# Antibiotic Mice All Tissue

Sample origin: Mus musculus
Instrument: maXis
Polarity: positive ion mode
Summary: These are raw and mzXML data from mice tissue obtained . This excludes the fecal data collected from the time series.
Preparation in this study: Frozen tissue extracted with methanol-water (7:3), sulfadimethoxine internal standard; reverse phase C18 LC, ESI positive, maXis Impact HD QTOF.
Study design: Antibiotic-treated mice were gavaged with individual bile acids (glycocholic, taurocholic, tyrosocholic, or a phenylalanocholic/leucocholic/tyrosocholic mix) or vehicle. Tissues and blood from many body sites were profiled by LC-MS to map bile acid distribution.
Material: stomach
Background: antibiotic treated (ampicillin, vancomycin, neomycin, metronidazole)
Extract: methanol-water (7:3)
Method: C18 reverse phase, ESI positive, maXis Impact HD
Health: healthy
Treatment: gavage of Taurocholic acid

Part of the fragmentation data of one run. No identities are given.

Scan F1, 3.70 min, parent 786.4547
120.0822 4
183.1517 28
203.1065 17
211.1487 43
212.1493 7
233.1331 4
242.1538 5
261.1285 15
262.1305 6
308.2030 9
316.1972 10
358.1852 8
374.2133 14
375.2203 4
443.2791 15
444.2751 6
471.2716 53
472.2729 17
556.3626 22
557.3667 10
576.3223 9
577.3182 4
584.3563 100
585.3602 33
586.3639 7
673.3698 23
674.3717 10
786.4570 48

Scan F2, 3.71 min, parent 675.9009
86.0958 2
159.0938 2
159.1129 2
183.1488 2
207.1143 2
211.1467 3
229.1550 100
230.1588 15
231.1616 3
242.1481 4
309.1459 3
315.1480 3
325.1882 3
326.1749 3
343.1984 27
344.2004 5
376.2231 2
448.2617 2
456.2789 2
505.2935 2
561.8232 8
562.3242 3
675.9034 7

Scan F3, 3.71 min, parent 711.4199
159.1100 8
183.1511 14
187.1090 7
211.1447 17
215.1384 8
226.1193 10
242.1506 13
300.1927 100
301.1973 19
325.1856 8
347.1399 70
348.1434 17
349.1341 9
380.1836 13
414.2357 27
415.2373 6
435.2379 22
470.2983 23
471.3022 6
494.2092 20
561.8276 13
563.3008 7
594.3660 10
676.3745 6
708.3450 26
709.3530 12
709.8666 7
711.4253 47

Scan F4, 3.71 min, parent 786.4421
129.1017 5
136.0749 5
173.0919 5
183.1495 27
184.1509 5
203.1026 16
211.1441 40
212.1448 6
233.1277 5
261.1233 15
308.1996 9
316.1926 6
358.1755 11
374.2112 13
376.2216 5
443.2682 16
444.2617 6
471.2637 51
472.2624 16
556.3505 26
557.3534 6
576.3038 9
584.3480 100
585.3492 48
586.3541 5
673.3594 21
674.3723 14
786.4455 58

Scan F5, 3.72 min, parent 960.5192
242.1508 6
257.1243 12
350.1725 14
353.1843 3
368.1537 3
370.2086 21
371.2147 4
463.2563 13
466.2644 4
481.2522 4
483.2991 3
498.2683 24
499.2746 8
500.3171 7
526.2617 4
583.3544 9
584.3577 4
591.3092 6
593.3484 3
594.3223 11
595.3286 5
611.3527 100
612.3558 25
613.3578 7
719.3746 7
855.4601 3
856.4744 3
960.5118 37

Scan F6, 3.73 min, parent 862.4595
169.0963 6
242.1496 5
256.1236 7
267.1319 12
270.1437 11
311.1694 5
313.2173 6
329.1772 5
341.2166 6
357.1738 8
382.2413 5
400.2498 6
410.2397 8
417.2102 12
428.2486 16
435.2207 100
436.2266 25
522.2531 40
523.2549 13
525.2986 6
596.3379 11
597.3413 5
678.3420 7
679.3689 6
697.3837 15
698.3923 5
844.4498 6
862.4623 80

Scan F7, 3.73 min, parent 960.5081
197.1289 6
215.1350 8
240.0901 5
257.1226 11
350.1651 16
353.1821 8
370.2063 29
371.2161 6
376.2223 7
387.2342 7
454.2343 5
463.2632 17
466.2789 6
467.2679 5
481.2379 6
498.2674 36
499.2637 10
583.3569 11
593.3374 5
594.3265 14
595.3237 5
611.3490 100
612.3503 37
613.3554 8
620.2306 5
719.3753 5
958.5034 6
960.5079 44

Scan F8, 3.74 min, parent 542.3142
86.0941 34
104.0530 14
110.0701 20
120.0783 31
129.1004 100
130.0520 16
136.0745 28
141.1011 15
159.0867 15
169.0941 18
169.1335 15
173.1295 14
183.1456 20
185.0899 15
185.1583 14
186.1275 14
187.0711 14
187.1063 28
201.1215 28
226.1515 17
227.0996 17
229.1183 17
242.1882 17
244.0992 16
303.1443 14
304.1308 71
341.2123 13
391.1961 13

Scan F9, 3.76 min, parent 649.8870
128.1048 8
129.1027 14
147.1126 12
173.1285 59
174.1305 6
183.1132 33
201.1225 100
202.1253 8
214.1177 13
243.1096 9
253.1289 10
282.1802 56
283.1797 7
300.1906 8
315.1643 7
357.2480 64
358.2498 12
414.2346 8
431.2559 7
443.2240 7
444.2814 65
445.2852 18
542.2912 14
549.8246 11
550.3336 7
557.3580 19
641.3773 12
649.8847 75

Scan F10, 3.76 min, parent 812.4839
101.0706 5
183.1465 5
197.1290 7
198.1259 5
213.1209 5
215.1390 5
226.1167 44
227.1124 6
325.1837 8
326.1825 7
337.1506 9
339.1988 24
340.2019 5
343.1948 8
373.2431 9
448.1882 9
449.1865 5
453.2798 6
470.2951 100
471.2930 24
472.2981 7
568.3032 9
580.3411 5
598.3518 6
663.3746 6
681.3918 11
682.3977 5
812.4785 26

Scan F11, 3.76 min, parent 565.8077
106.0481 13
120.0797 19
129.1025 15
136.0729 9
143.1151 6
157.0609 7
169.0949 6
175.0708 23
183.1509 26
187.1080 10
193.0809 100
194.0860 6
201.1203 11
211.1427 32
215.1400 7
229.1180 8
229.1558 6
256.1277 6
257.1301 6
268.1639 8
292.1471 7
355.1967 10
358.1722 13
443.2639 9
461.2418 6
471.2519 14
558.2953 15
559.2897 6

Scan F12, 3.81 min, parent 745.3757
159.1125 47
185.1637 11
187.1092 30
211.1411 12
213.1565 10
215.1353 12
233.0563 23
242.1553 20
244.1302 25
286.1679 11
288.2032 21
290.1110 15
300.1923 13
347.1027 28
410.2357 15
419.1572 35
435.2349 11
516.1816 23
529.2819 14
533.1958 59
548.3175 100
549.3203 36
570.2889 11
676.3746 42
677.3782 19
678.3975 10
743.3902 10
745.3804 58

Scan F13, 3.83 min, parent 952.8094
201.1233 4
204.0864 3
207.0670 3
229.1131 4
229.1528 100
230.1584 15
231.1543 3
277.1172 2
313.1511 3
317.1427 3
339.2008 5
352.1774 3
357.2192 14
358.2075 3
359.2262 3
360.2382 3
366.1331 2
435.2707 3
446.2214 3
450.1678 3
470.2815 4
616.3094 2
625.2689 3
701.3898 2
859.4636 3
876.4244 3
897.1775 3
949.4981 3

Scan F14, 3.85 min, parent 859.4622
101.0698 3
211.1429 5
214.1546 4
217.1342 3
242.1466 10
244.0893 5
245.1259 7
261.1186 20
262.1199 4
272.1240 4
355.2322 9
359.1703 18
360.1642 4
377.1862 4
408.1948 4
486.2554 3
488.2145 10
505.2375 100
506.2425 27
507.2449 6
614.3178 4
618.3185 11
619.3199 4
727.3855 4
841.4586 5
842.4420 5
857.4820 4
859.4653 26

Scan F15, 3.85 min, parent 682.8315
101.0741 6
147.0783 18
183.1528 7
185.1215 7
215.1427 7
227.0643 6
229.1523 41
244.0916 9
245.0958 8
245.1243 9
247.1483 7
257.1214 8
261.1187 34
300.1917 9
343.1994 8
352.2158 13
359.1699 16
360.1557 9
361.1837 7
385.1806 7
472.2151 6
488.2114 16
489.2260 6
505.2358 100
506.2367 25
600.2747 9
601.2723 6
618.3198 15

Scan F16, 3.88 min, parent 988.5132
213.1195 3
244.0927 3
257.1210 4
261.1152 6
353.1841 7
354.1789 3
359.1590 4
371.1964 12
377.1860 2
386.2014 2
456.2815 4
457.2497 2
466.2663 3
483.2906 2
484.2726 7
485.2880 3
488.2101 5
498.2673 2
505.2390 100
506.2396 22
507.2408 4
526.3216 2
588.2812 2
618.3142 10
732.4086 3
841.4614 2
971.4825 2
988.5093 18

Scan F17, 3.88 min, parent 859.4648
183.1497 17
215.1386 13
242.1471 20
257.1213 42
261.1153 18
296.1939 15
325.1853 17
343.1982 15
358.1717 17
359.1718 20
368.1554 20
369.2482 14
370.2135 14
385.1886 18
385.2425 19
387.2611 22
471.2645 29
488.2863 26
498.2841 18
505.2376 100
506.2462 29
515.3162 16
582.2994 13
599.3111 53
600.3181 18
712.3997 45
713.3992 16
857.5099 28

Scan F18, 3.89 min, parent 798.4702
183.1471 14
185.1286 10
211.1432 21
282.1820 21
325.1850 6
368.1975 10
386.2052 20
395.2634 8
412.2179 11
413.2748 100
414.2777 23
465.2428 7
466.2304 20
483.2575 33
527.3159 7
551.3157 8
554.2915 10
568.3429 8
578.3272 8
579.3143 18
596.3422 27
597.3389 11
632.3357 7
649.3672 10
650.3553 12
667.3775 39
668.3819 12
798.4700 98

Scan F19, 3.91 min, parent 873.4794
129.1013 13
143.1187 14
159.0921 15
177.0542 15
211.1415 12
213.1052 12
215.1378 42
229.1481 24
230.1052 15
240.0938 19
242.1543 29
257.1233 47
261.1293 13
262.1263 14
263.1408 14
298.1727 13
344.1636 14
370.2066 31
371.2162 15
387.2319 13
481.2450 16
498.2674 39
499.2654 14
505.2320 15
526.3224 13
583.3495 14
611.3483 100
612.3443 32

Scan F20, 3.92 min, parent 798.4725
183.1496 23
185.1275 12
202.0817 8
211.1432 33
282.1819 28
283.1853 8
299.1337 8
325.1873 10
368.1957 14
386.2041 28
395.2664 10
396.2266 9
412.2185 12
413.2760 100
414.2760 21
466.2341 24
483.2568 26
484.2616 9
551.3182 8
554.2952 10
578.3315 7
579.3181 14
596.3368 15
649.3654 10
650.3550 8
667.3771 25
668.3842 8
798.4741 46

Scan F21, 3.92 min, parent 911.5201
180.1010 9
211.1456 14
229.1536 20
254.1104 9
272.1217 25
273.1188 29
298.1752 26
316.1875 13
324.2270 13
358.2106 20
386.2057 25
430.2639 12
482.2578 22
483.2678 15
509.3078 12
526.3234 100
527.3236 36
595.3461 18
596.3383 12
640.4039 60
641.4151 17
652.3606 10
666.3561 12
683.3718 44
684.3728 19
780.4305 11
781.4433 8
911.5178 86

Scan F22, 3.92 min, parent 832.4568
130.0511 3
147.0775 4
183.1498 5
197.1296 4
211.1409 4
214.1546 4
215.1331 3
216.0988 5
217.1328 10
229.1524 3
234.1089 17
242.1519 9
245.1294 10
255.1477 3
332.1606 13
333.1621 3
338.2116 5
355.2319 13
381.1759 3
460.2237 5
461.2004 4
465.2810 3
478.2309 100
479.2308 23
480.2409 5
591.3170 11
592.3194 4
832.4568 17

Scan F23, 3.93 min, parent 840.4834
157.1369 9
185.0915 11
185.1285 22
187.1063 12
202.0824 21
229.1564 24
240.1297 9
242.1486 11
244.0938 10
254.1417 10
272.1652 12
298.1767 57
299.1785 12
315.1633 22
316.1862 29
412.2272 10
478.2352 10
526.3216 100
527.3269 31
548.3180 36
549.3247 13
594.3212 15
595.3276 12
612.3367 57
613.3354 14
639.4181 9
676.3884 13
840.4916 28

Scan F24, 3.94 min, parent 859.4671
217.1365 6
240.0992 5
242.1502 6
245.1283 13
257.1237 21
280.1292 4
325.1894 5
352.1962 8
353.1828 42
354.1856 6
360.1567 4
370.2092 50
371.2130 8
377.1815 100
378.1823 15
438.2672 5
455.3009 5
465.2805 19
466.2695 11
467.2690 4
483.2928 70
484.2950 16
490.2694 12
491.2663 4
727.4079 4
841.4474 5
842.4559 4
859.4671 41

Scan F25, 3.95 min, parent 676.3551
86.0956 19
147.0762 41
171.1086 17
177.0544 23
215.1364 19
229.1174 16
229.1530 25
234.1071 62
242.1518 62
257.1249 20
261.1161 37
274.1412 16
355.2280 16
370.2124 27
371.1959 16
447.2581 20
448.2188 16
469.2740 16
478.2290 100
479.2314 25
500.2125 65
505.2395 65
506.2428 16
509.3032 20
613.2883 18
673.3824 18
674.3896 27
676.3545 26

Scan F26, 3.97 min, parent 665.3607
120.0812 5
129.1003 10
147.0746 16
166.0558 5
217.0793 8
217.1327 6
234.1071 48
235.1070 6
237.1322 16
242.1461 6
245.1270 9
257.1182 6
325.1823 5
332.1581 11
333.1602 4
350.2183 7
370.2095 7
381.1761 9
417.2440 9
456.2796 9
460.2127 5
478.2276 100
479.2301 28
480.2328 5
481.2334 5
591.3137 14
592.3079 7
611.3610 5

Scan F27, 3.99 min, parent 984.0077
211.1506 6
226.1119 6
258.1009 8
325.1824 23
343.1943 13
348.0562 8
358.1711 39
359.1779 6
401.1980 10
492.2198 6
505.2404 20
528.2556 6
563.3058 6
570.2856 6
620.8168 8
631.2916 6
637.2940 6
681.3920 15
682.3790 8
731.4065 10
765.3765 7
773.4551 6
794.4768 28
795.4702 21
812.4355 6
812.9329 8
860.4290 10
984.0182 100

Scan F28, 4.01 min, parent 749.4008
86.0934 2
187.1054 100
188.1112 11
229.1513 5
242.1483 3
300.1876 7
370.2055 4
442.2130 2
457.2450 3
460.2191 5
498.2631 3
573.2979 8
574.3054 3
626.3182 5
656.8520 2
722.3712 2
739.4031 19
740.4025 8
741.3958 2

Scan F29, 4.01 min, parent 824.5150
101.0704 7
198.1191 8
199.1796 5
213.1219 4
226.1170 38
227.1189 5
227.1770 8
242.1470 4
337.1492 12
338.1479 3
339.1996 25
340.2012 5
355.2310 19
356.2296 6
448.1857 5
450.2274 6
452.2788 7
453.2820 5
470.2918 100
471.2935 31
472.2986 5
580.3412 9
581.3333 4
598.3514 11
599.3518 4
693.4190 12
694.4107 4
824.5160 16

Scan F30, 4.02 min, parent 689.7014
110.0724 18
129.1017 18
136.0734 16
159.0897 20
166.0620 31
187.0690 19
187.1040 19
197.1332 16
204.0935 43
209.1378 33
220.1042 32
229.1512 21
230.1506 16
235.1405 28
237.1333 100
263.1364 29
303.1601 28
344.1633 77
345.1615 21
350.2150 35
359.1634 21
376.1812 84
451.2611 15
488.2770 25
505.2371 56
506.2352 17
674.3693 35
689.6993 33

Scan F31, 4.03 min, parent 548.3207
86.0946 5
120.0791 3
129.1005 3
157.1327 4
183.1467 7
185.0903 5
185.1263 8
202.0809 4
211.1419 6
229.1528 100
230.1566 12
273.1153 4
280.1635 5
298.1730 14
316.1837 18
320.1599 5
344.1536 4
358.2060 3
370.2053 4
386.1959 4
429.2404 5
440.2149 5
457.2373 14
458.2425 5
505.2368 4
526.3167 13
527.3221 4
542.3280 4

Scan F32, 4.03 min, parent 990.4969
197.1255 3
226.1145 7
229.1527 4
325.1899 5
339.2019 3
343.1934 3
354.1763 16
355.1827 4
372.1859 7
377.1765 12
389.2218 4
443.2501 4
490.2566 5
491.2620 4
501.2400 21
502.2415 7
505.2370 3
545.2716 3
586.3287 10
597.3032 5
614.3253 70
615.3273 24
616.3277 5
794.4724 4
858.4411 6
973.4854 3
988.5319 7
990.4989 100

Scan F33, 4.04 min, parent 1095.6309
298.1725 4
316.1817 3
386.1994 3
411.2512 2
429.2351 3
440.2123 3
457.2383 7
458.2401 3
483.2901 2
505.2372 5
525.2974 2
526.3193 80
527.3193 22
528.3148 7
542.3225 6
552.3109 3
553.2951 9
570.3232 40
571.3226 15
612.3267 3
639.3950 4
780.4524 8
849.4789 4
850.4541 4
867.4870 29
868.4940 13
869.4823 4
1095.6321 100

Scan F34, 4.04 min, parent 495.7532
115.0849 7
120.0818 47
129.1005 32
133.0598 73
136.0741 11
183.1421 11
187.1113 8
187.1407 11
198.1235 15
217.1309 72
226.1156 100
227.1170 13
243.1440 23
245.1253 54
246.1279 9
257.1240 12
258.1137 8
276.1304 12
280.1287 26
318.1414 10
354.1750 96
355.1760 21
360.1540 19
377.1780 60
378.1813 11
389.2161 22
467.2481 9
473.2449 10

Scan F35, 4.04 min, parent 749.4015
86.0954 6
101.0667 7
159.0920 4
185.0912 4
185.1626 6
187.1062 100
188.1081 6
216.0995 4
229.1143 4
229.1519 19
243.1307 6
286.1435 5
300.1915 18
329.1797 7
370.2089 5
442.2212 4
452.2536 5
453.2596 4
457.2399 9
458.2447 5
460.2266 4
478.2250 4
498.2708 6
518.2899 4
573.3062 7
626.3334 5
739.4171 10
740.3997 7

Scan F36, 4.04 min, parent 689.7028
86.0961 14
116.0741 13
129.0993 26
136.0701 13
183.1454 28
186.1198 16
187.1438 16
201.1199 19
211.1428 19
213.0907 13
214.1259 13
215.1363 29
226.1182 25
228.1351 25
229.1129 20
229.1513 18
237.1341 58
243.1700 18
245.1266 13
300.1906 54
301.1926 21
359.1865 13
376.1821 100
377.1812 38
391.1967 50
392.1982 15
488.2188 15
505.2365 56

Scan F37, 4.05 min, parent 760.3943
136.0719 11
187.1051 14
201.1189 9
211.1473 12
217.1226 10
229.1523 15
242.1438 8
294.1467 8
300.1888 8
353.1788 9
370.2094 14
375.1662 10
387.1667 10
394.1789 10
408.1999 11
503.2271 20
614.3135 17
627.3292 9
651.2723 11
668.2969 100
669.3065 45
670.3182 9
739.4023 31
740.4094 12
756.4592 8
758.4141 10
758.4511 9
760.4049 12

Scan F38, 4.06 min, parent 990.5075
159.0826 3
207.0612 4
229.1566 4
309.0965 5
338.1368 3
350.1683 4
352.0999 4
372.1858 14
373.1701 4
376.1914 6
377.1799 4
385.1485 5
418.2879 4
501.2367 3
505.2381 5
506.2276 4
566.3860 4
598.3141 4
614.3339 10
615.3542 4
681.3801 4
683.4497 4
794.4674 10
795.4698 8
987.2246 4
987.5460 4
988.5261 11
990.4989 100

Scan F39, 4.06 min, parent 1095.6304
110.0663 8
121.0862 8
136.0723 11
182.0855 8
190.0475 9
233.1650 8
298.1722 8
320.1550 10
343.1917 10
351.1687 9
385.1841 10
440.2130 8
513.3674 8
526.2678 9
526.3190 94
527.3198 40
528.3195 9
553.2927 14
570.3227 33
571.3295 19
573.3668 8
667.3553 8
755.4575 11
771.3979 8
867.4805 29
868.5057 18
1093.9905 9
1095.6256 100

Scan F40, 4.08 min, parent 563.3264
86.0948 6
110.0696 4
129.1010 7
141.1015 7
157.1326 4
169.0967 8
183.1481 9
185.0942 5
185.1280 6
189.0864 3
201.1217 5
229.1527 100
230.1528 10
231.1570 3
242.1501 4
261.1583 5
280.1629 3
282.1812 4
298.1769 8
300.1892 17
301.1881 4
303.1286 3
316.1840 15
317.1879 7
459.2486 3
487.2498 7
526.3195 15
527.3237 5

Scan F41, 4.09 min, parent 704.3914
110.0703 22
120.0799 21
129.1017 38
130.0474 16
136.0774 26
171.1487 16
183.1442 18
185.1626 24
187.1071 24
187.1467 17
197.1257 23
201.1144 16
211.1481 18
214.1518 42
215.1350 30
217.1312 76
218.1369 19
224.1395 19
233.1532 15
242.1487 82
245.1265 52
261.1232 18
332.1574 25
350.1689 100
351.1763 15
355.2310 42
358.1768 24
463.2533 23

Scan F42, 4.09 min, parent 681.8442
110.0703 13
129.0999 21
169.0953 14
183.1459 14
185.0881 15
187.0716 23
200.1370 16
201.0875 32
201.1195 29
211.1407 20
215.1384 26
229.1144 14
229.1516 28
242.1470 20
244.0846 29
244.1326 15
258.1193 27
261.1163 14
284.1564 15
300.1924 16
330.1971 100
331.2032 16
343.1955 38
355.2408 18
428.2795 15
438.2717 26
456.2792 44
505.2338 28

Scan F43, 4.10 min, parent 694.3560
114.0899 2
120.0784 2
159.1110 100
160.1135 10
169.0942 2
187.1053 48
188.1078 7
189.1185 2
199.1074 3
201.1208 2
214.1178 4
217.1153 26
218.1180 3
226.1512 4
229.1512 7
283.1778 2
298.1737 2
300.1919 4
301.1476 19
413.2411 5
581.3554 3
694.3622 4

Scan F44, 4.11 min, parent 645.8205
86.0944 9
120.0796 15
129.1017 6
169.0993 6
183.1490 34
184.1532 6
187.1052 24
187.1420 35
203.1354 8
211.1419 35
215.1373 29
216.1390 6
217.1213 6
226.1142 8
229.1538 8
261.1596 7
263.1371 24
277.1454 6
300.1886 100
301.1895 17
329.1294 11
362.2047 12
371.2223 15
496.2229 5
544.7642 6
559.2196 5
630.2473 12
644.0020 16

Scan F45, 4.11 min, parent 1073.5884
84.0817 7
204.0848 10
227.1181 8
258.1468 13
300.0801 9
370.2043 10
398.1783 8
457.2796 9
463.2465 11
466.2599 7
468.3187 8
478.2195 8
498.2480 10
536.2779 8
611.3397 39
612.3458 11
618.2914 9
630.3353 7
640.4005 9
697.4545 9
707.4005 19
724.4321 100
725.4324 30
726.4512 7
727.4404 10
968.5477 9
991.5019 10
1073.5890 51

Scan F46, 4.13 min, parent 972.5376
207.0626 7
242.1498 15
244.1227 7
245.1284 9
355.2287 15
358.1745 8
370.2060 15
377.1769 47
378.1766 21
398.2039 9
451.2995 8
468.3105 9
471.2572 13
478.2200 13
483.2867 48
484.2839 20
490.2551 16
568.3644 13
569.3751 8
596.3719 100
597.3710 29
598.3570 9
673.3452 27
674.3523 13
768.4638 17
769.4484 8
970.5464 20
972.5413 26

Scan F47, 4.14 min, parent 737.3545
120.0782 21
136.0722 72
137.0769 20
148.0615 12
159.1091 14
171.1475 41
182.0807 19
183.1515 13
185.1626 13
199.1421 84
213.1234 15
223.1064 19
229.1522 21
233.0860 17
242.1516 16
251.0979 22
256.1326 12
332.1594 15
351.1610 11
362.2058 55
363.1998 14
380.2498 100
381.2476 30
436.2118 14
556.7626 16
557.2432 12
638.2985 21
638.7841 17

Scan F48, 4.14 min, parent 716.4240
129.0984 8
136.0732 17
146.1161 35
147.0724 34
159.0852 12
169.1326 18
183.1475 13
185.1619 80
186.1640 12
187.1081 11
201.1172 12
213.1571 92
214.1583 10
217.1303 52
226.1144 11
227.1738 9
229.1518 9
245.1250 91
245.1806 10
246.1411 48
247.1402 15
316.1955 10
324.2224 8
344.1907 60
345.1962 12
490.2600 100
491.2655 27
570.3580 9

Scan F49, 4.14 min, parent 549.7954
86.0958 23
110.0688 22
120.0783 44
129.1010 7
136.0726 6
147.0730 9
166.0835 100
177.0555 7
186.0856 7
201.1162 7
211.1408 7
223.1499 8
226.1163 6
229.1506 14
251.1538 6
256.1635 7
263.1335 6
279.1643 41
299.1673 10
364.2238 6
391.1674 8
392.1508 14
409.1755 42
410.1770 8
477.2376 7
504.2520 5
505.2345 9
522.2615 21

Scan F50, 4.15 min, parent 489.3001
86.0933 9
110.0719 3
116.0638 3
120.0785 6
129.0978 6
130.0636 4
136.0748 13
146.0905 3
159.0917 5
160.0893 3
166.0860 4
171.1097 3
183.1430 4
185.1244 3
186.1214 4
187.0849 3
199.1771 24
203.1000 4
217.1286 8
227.1680 3
228.1270 2
229.1162 3
233.1230 8
240.0940 3
242.1431 5
263.1345 100
264.1386 15
358.1684 3

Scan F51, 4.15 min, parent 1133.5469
129.0982 3
162.0549 3
177.0508 3
211.1438 3
219.0768 3
229.0663 3
244.1268 3
261.1199 3
265.1520 3
300.1740 4
352.0948 5
369.1753 4
488.2326 3
505.2343 35
506.2458 14
516.2413 6
517.2488 3
543.2821 3
601.3279 5
612.2966 4
618.3021 4
629.3202 26
630.3273 11
631.3315 3
987.4886 3
988.5047 4
1130.5841 4
1133.5552 100
